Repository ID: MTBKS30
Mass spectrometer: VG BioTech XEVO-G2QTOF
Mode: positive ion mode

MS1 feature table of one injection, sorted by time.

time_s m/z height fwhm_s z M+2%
328 163.061 1.3e2 7 - -
328 109.100 1.2e2 12 - -
329 667.203 4.4e2 8 - -
329 763.126 3.2e2 12 - -
329 285.220 2.5e2 10 - -
329 203.178 2.4e2 12 - -
329 191.144 2.0e2 15 - -
329 314.141 1.9e2 9 - -
329 139.111 1.8e2 9 - -
329 303.233 1.7e2 10 - -
329 1035.370 1.5e2 8 - -
329 496.200 1.2e2 9 - -
331 1071.398 3.5e2 8 1 -
331 1072.379 3.5e2 9 - -
331 1133.323 2.4e2 9 - -
331 247.173 2.2e2 7 - -
331 765.142 1.6e2 8 - -
331 1154.332 1.4e2 9 - -
333 608.144 4.0e2 9 - -
333 123.117 1.8e2 10 - -
333 765.112 1.1e2 9 - -
334 547.205 4.2e2 3 - -
334 466.192 1.2e2 6 - -
336 706.217 2.0e2 4 - -
336 164.036 1.9e2 4 - -
336 207.136 1.8e2 8 - -
336 130.971 1.1e2 6 - -
336 361.089 2.6e2 3 - -
336 163.039 2.4e2 12 - -
336 1295.513 2.4e2 3 - -
337 465.191 3.3e2 4 - -
337 511.180 2.8e2 11 - -
337 277.212 2.4e2 2 - -
337 133.101 1.5e2 8 - -
338 181.122 2.5e2 3 - -
338 449.112 2.0e2 5 - -
338 579.197 1.5e2 7 - -
338 142.123 1.4e2 32 - -
338 677.222 3.7e2 5 - -
338 691.252 3.4e2 3 - -
338 648.216 1.5e2 12 - -
338 377.105 1.4e2 6 - -
338 231.049 1.4e2 8 - -
338 125.094 1.2e2 6 - -
339 656.218 3.8e2 2 - -
339 621.300 1.7e2 3 - -
339 158.003 1.3e2 6 - -
339 1289.506 3.7e2 3 3 -
339 648.289 2.2e2 5 - -
339 644.267 1.1e2 9 - -
341 626.258 2.3e2 6 - -
341 644.252 1.6e2 7 - -
342 565.157 4.8e2 4 - -
342 620.276 2.6e2 5 - -
342 549.219 2.0e2 5 - -
342 481.180 1.9e2 6 - -
342 130.051 1.3e2 6 - -
342 463.170 4.0e2 3 - -
342 481.188 3.6e2 3 1 -
342 499.200 2.8e2 5 - -
342 186.958 1.8e2 9 - -
342 149.934 1.2e2 5 - -
343 333.086 4.0e2 3 - -
343 455.276 2.6e2 4 - -
343 493.192 2.1e2 7 - -
343 705.261 1.7e2 4 - -
343 184.984 1.6e2 4 - -
343 657.187 1.5e2 4 - -
343 102.035 1.3e2 6 - -
343 219.177 1.1e2 7 - -
344 365.320 2.5e2 3 - -
344 139.113 2.0e2 11 - -
344 171.146 1.4e2 6 - -
344 313.573 1.1e2 4 - -
345 529.193 4.8e2 6 - -
345 647.279 3.1e2 4 - -
345 157.120 1.5e2 6 - -
345 111.520 1.2e2 8 - -
345 188.958 1.2e2 22 - -
346 676.241 4.8e2 8 1 -
346 395.332 3.1e2 2 - -
346 112.017 3.0e2 14 - -
346 130.966 2.4e2 10 - -
346 171.991 1.7e2 3 - -
346 927.451 1.5e2 3 - -
346 207.066 1.4e2 13 - -
346 541.213 1.3e2 7 - -
346 707.237 3.5e2 3 - -
346 90.506 1.7e2 5 - -
347 676.231 4.2e2 6 - -
347 523.212 1.5e2 8 - -
347 677.265 1.4e2 4 - -
347 567.234 1.6e2 7 - -
347 548.208 1.1e2 8 - -
349 639.194 3.2e2 6 - -
349 675.217 1.9e2 13 - -
349 551.279 1.8e2 11 - -
349 641.190 1.4e2 6 - -
349 541.223 1.3e2 6 - -
349 630.266 1.1e2 10 - -
351 323.262 1.4e2 7 - -
351 209.151 1.4e2 10 - -
351 207.134 1.3e2 10 - -
351 201.167 1.2e2 13 - -
351 287.238 1.1e2 8 - -
352 493.186 3.8e2 11 - -
352 570.233 2.4e2 8 - -
352 651.177 2.1e2 11 - -
352 501.217 1.5e2 9 - -
352 177.054 1.1e2 14 - -
353 631.382 4.2e2 8 - -
353 221.192 1.6e2 8 - -
353 188.958 1.2e2 9 - -
355 747.129 3.9e2 12 1 -
355 692.248 3.4e2 9 - -
355 643.400 1.3e2 11 - -
357 643.379 3.1e2 7 - -
358 163.038 3.3e2 6 - -
358 301.212 1.5e2 6 - -
359 600.298 3.5e2 3 - -
359 564.192 4.3e2 3 - -
359 186.958 2.3e2 3 - -
359 634.311 1.8e2 7 - -
359 579.226 1.2e2 4 - -
359 154.988 1.1e2 3 - -
360 614.271 1.8e2 4 - -
360 541.264 1.5e2 5 - -
361 147.930 1.2e2 12 - -
361 573.247 2.9e2 5 - -
361 929.486 2.2e2 4 - -
361 303.572 1.4e2 2 - -
362 645.403 4.7e2 5 - -
362 558.233 1.5e2 5 - -
362 251.140 1.2e2 7 - -
363 379.334 4.1e2 5 - -
363 169.978 2.8e2 6 - -
363 324.083 1.8e2 5 - -
363 570.243 1.7e2 5 - -
363 184.983 1.5e2 4 - -
363 127.039 2.5e2 4 - -
363 128.951 2.0e2 4 - -
363 188.959 1.6e2 6 - -
363 171.994 1.3e2 8 - -
365 130.964 1.8e2 6 - -
365 211.129 1.1e2 6 - -
365 497.238 3.3e2 4 - -
365 110.020 3.0e2 8 - -
365 634.327 1.3e2 4 - -
365 269.227 1.2e2 4 - -
365 223.166 1.2e2 6 - -
366 527.191 4.1e2 5 - -
366 153.128 1.9e2 20 - -
366 193.122 1.5e2 4 - -
366 130.968 2.1e2 3 - -
367 538.217 1.4e2 4 - -
367 509.171 4.8e2 3 - -
367 521.196 2.3e2 2 - -
367 557.221 1.7e2 3 - -
367 295.222 1.5e2 8 - -
367 650.290 1.5e2 2 - -
367 525.218 1.2e2 2 - -
367 609.166 3.7e2 1 - -
367 616.278 1.4e2 4 - -
367 525.238 1.3e2 6 - -
368 540.200 2.1e2 2 - -
368 640.234 1.9e2 1 - -
368 111.521 1.6e2 1 - -
368 182.985 1.9e2 9 - -
368 171.137 1.1e2 1 - -
368 186.954 1.8e2 9 - -
368 646.258 1.5e2 3 - -
368 522.202 1.3e2 2 - -
369 483.200 2.5e2 3 - -
369 184.987 2.4e2 3 - -
369 574.248 2.1e2 6 - -
369 625.223 2.0e2 3 - -
369 618.294 1.5e2 3 - -
369 171.150 1.5e2 3 - -
369 195.991 1.2e2 3 - -
369 90.505 1.8e2 7 - -
369 595.185 1.6e2 3 - -
369 139.986 1.5e2 1 - -
369 538.195 1.4e2 3 - -
369 1082.618 1.1e2 3 - -
370 128.953 1.8e2 1 - -
370 142.125 1.1e2 3 - -
370 609.171 3.1e2 1 - -
370 289.250 1.3e2 9 - -
370 648.192 1.1e2 2 - -
370 130.965 3.7e2 2 - -
370 560.296 1.3e2 2 - -
370 467.246 2.1e2 1 - -
370 133.101 1.3e2 11 - -
370 553.180 1.2e2 3 - -
370 459.323 1.2e2 2 - -
371 625.258 4.2e2 2 - -
371 622.206 2.5e2 2 - -
371 689.265 2.1e2 1 - -
371 497.243 1.7e2 4 - -
371 251.145 1.5e2 2 - -
371 102.033 1.4e2 4 - -
371 149.931 1.2e2 1 - -
371 1082.751 1.2e2 3 - -
371 625.211 1.7e2 1 - -
371 127.041 1.3e2 2 - -
371 502.280 1.1e2 1 - -
371 616.300 2.4e2 2 - -
371 560.286 2.0e2 2 - -
371 509.185 4.2e2 3 - -
371 459.302 2.5e2 3 - -
371 521.187 1.6e2 2 - -
371 689.280 1.5e2 2 - -
371 1082.729 1.1e2 2 - -
372 624.211 2.9e2 2 - -
372 423.289 2.8e2 3 - -
372 128.950 2.5e2 2 - -
372 690.271 1.2e2 2 - -
372 171.140 1.2e2 5 - -
372 467.242 3.1e2 2 - -
372 546.219 2.2e2 2 - -
372 207.063 1.5e2 1 - -
372 163.041 1.5e2 2 - -
372 481.186 3.4e2 4 - -
372 441.295 3.0e2 3 - -
372 567.161 2.7e2 2 - -
372 624.185 1.7e2 3 - -
372 223.991 1.6e2 1 - -
372 127.039 1.5e2 2 - -
372 625.250 1.5e2 2 - -
372 1082.461 1.4e2 2 - -
372 171.991 1.3e2 2 - -
372 530.311 1.2e2 1 - -
372 441.306 3.0e2 2 - -
372 574.276 2.8e2 2 - -
372 616.291 2.7e2 7 - -
372 186.957 2.0e2 5 - -
372 609.187 1.5e2 3 - -
372 453.252 1.4e2 2 - -
372 188.958 1.4e2 3 - -
372 190.958 1.3e2 2 - -
373 690.232 3.9e2 4 - -
373 689.252 2.3e2 1 - -
373 651.319 1.7e2 3 - -
373 639.190 3.6e2 3 - -
373 493.190 3.3e2 3 1 -
373 634.294 3.1e2 6 - -
373 690.218 2.2e2 3 - -
373 635.321 1.7e2 2 - -
373 225.145 1.1e2 3 - -
373 559.215 2.8e2 3 - -
373 169.977 2.1e2 6 - -
373 527.190 1.5e2 5 - -
375 639.168 4.7e2 4 - -
375 153.128 1.9e2 5 - -
375 386.089 4.1e2 3 - -
375 648.222 1.4e2 1 - -
376 713.190 3.0e2 3 - -
376 406.603 2.2e2 3 - -
376 169.119 1.7e2 5 - -
376 171.997 1.7e2 4 - -
376 609.151 1.6e2 4 - -
376 377.105 1.2e2 3 - -
376 646.261 3.0e2 4 - -
376 385.090 2.7e2 3 2 -
376 295.229 1.8e2 3 - -
377 595.177 1.1e2 3 - -
377 712.206 2.5e2 5 - -
377 102.033 1.1e2 4 - -
377 184.987 1.9e2 2 - -
378 634.306 3.5e2 4 - -
378 153.129 2.1e2 2 - -
378 483.208 1.3e2 1 - -
378 158.001 1.3e2 11 - -
378 209.151 1.1e2 2 - -
378 199.986 1.1e2 2 - -
378 185.153 1.6e2 6 - -
378 89.506 1.2e2 1 - -
378 169.124 1.9e2 2 - -
378 641.382 1.7e2 3 1 -
379 130.966 2.7e2 5 - -
379 641.393 2.0e2 4 1 -
379 441.308 1.1e2 5 - -
379 110.022 2.3e2 2 - -
379 537.219 1.3e2 5 - -
380 171.993 1.5e2 2 - -
380 614.275 1.5e2 2 - -
380 223.987 1.2e2 4 - -
380 423.289 1.2e2 4 - -
380 570.236 3.9e2 5 - -
380 1091.308 2.9e2 2 - -
380 302.568 2.3e2 5 - -
380 184.985 2.0e2 2 - -
380 304.567 1.8e2 3 - -
380 1082.735 1.6e2 3 - -
380 616.300 1.5e2 4 - -
381 1091.343 3.4e2 5 1 -
381 303.572 2.8e2 3 - -
381 248.237 2.2e2 5 - -
381 111.521 1.7e2 10 - -
381 546.219 1.4e2 5 - -
381 1070.412 3.9e2 3 1 -
381 545.241 2.3e2 5 - -
381 597.246 1.7e2 2 - -
381 526.215 1.2e2 3 - -
381 94.045 1.1e2 7 - -
382 567.148 1.5e2 5 - -
382 526.197 1.4e2 4 - -
382 295.226 2.4e2 6 - -
382 659.416 1.3e2 5 - -
382 130.048 1.3e2 3 - -
382 355.097 1.2e2 4 - -
382 133.101 1.1e2 3 - -
384 163.037 2.2e2 4 - -
384 184.984 2.1e2 4 - -
384 89.507 1.8e2 4 - -
384 154.991 1.4e2 5 - -
384 171.150 1.2e2 8 - -
384 325.107 1.2e2 3 - -
384 546.231 2.3e2 3 - -
384 128.950 1.8e2 5 - -
384 544.282 2.9e2 1 - -
384 481.227 2.2e2 2 - -
384 112.518 1.3e2 6 - -
384 516.266 3.5e2 4 - -
384 652.249 1.8e2 1 - -
384 449.108 1.5e2 5 - -
384 717.326 1.1e2 3 - -
384 110.020 4.4e2 6 - -
384 537.189 3.2e2 3 - -
384 516.245 2.2e2 2 - -
384 142.124 2.0e2 1 - -
384 634.322 1.9e2 2 - -
384 499.238 1.5e2 4 - -
384 209.152 1.2e2 1 - -
384 565.234 1.2e2 3 - -
384 473.175 1.1e2 1 - -
385 516.258 3.6e2 4 - -
385 537.197 3.2e2 2 - -
385 483.214 1.7e2 2 - -
385 142.121 1.7e2 11 - -
385 431.218 1.4e2 4 - -
385 674.278 1.3e2 2 - -
385 276.623 3.0e2 4 - -
385 307.167 2.3e2 3 - -
385 711.238 2.1e2 2 - -
385 544.299 1.9e2 2 - -
386 565.215 3.7e2 5 - -
386 517.256 1.1e2 2 - -
386 197.154 1.1e2 2 - -
386 648.216 1.4e2 3 - -
386 690.337 1.2e2 3 - -
386 355.107 1.1e2 3 - -
386 673.280 4.0e2 4 - -
386 634.295 2.6e2 4 - -
386 483.201 1.7e2 2 - -
386 512.210 1.5e2 4 - -
386 195.992 1.4e2 2 - -
386 515.227 1.4e2 2 - -
386 691.261 1.4e2 3 - -
387 112.019 3.3e2 4 - -
387 470.200 3.2e2 2 - -
387 712.174 1.7e2 1 - -
387 673.304 1.6e2 3 - -
387 113.016 1.1e2 3 - -
387 184.987 3.9e2 2 - -
387 186.955 3.6e2 4 - -
387 90.507 2.5e2 3 - -
387 596.258 1.9e2 3 - -
387 125.059 1.5e2 4 - -
387 677.215 1.5e2 2 - -
387 690.323 1.3e2 2 - -
388 654.310 1.3e2 3 - -
388 626.272 2.6e2 2 - -
388 717.348 1.5e2 4 - -
388 156.988 1.3e2 3 - -
388 297.627 1.2e2 2 - -
389 110.019 3.0e2 1 - -
389 224.166 1.5e2 2 - -
389 223.170 1.4e2 3 - -
389 510.184 1.4e2 1 - -
389 710.407 1.3e2 2 - -
389 449.110 1.2e2 2 - -
389 535.236 3.2e2 2 - -
389 102.033 1.3e2 2 - -
389 595.246 1.2e2 1 - -
389 509.190 3.2e2 2 - -
389 529.192 2.5e2 1 - -
389 425.300 1.9e2 4 - -
389 443.319 1.6e2 3 - -
389 131.535 1.2e2 1 - -
389 527.207 2.1e2 1 - -
389 443.312 1.7e2 2 - -
389 199.166 1.3e2 2 - -
389 154.991 1.1e2 4 - -
390 625.261 4.6e2 1 - -
390 153.128 4.0e2 2 - -
390 139.987 1.9e2 5 - -
390 541.201 1.9e2 1 - -
390 112.519 1.2e2 2 - -
390 618.302 1.7e2 2 - -
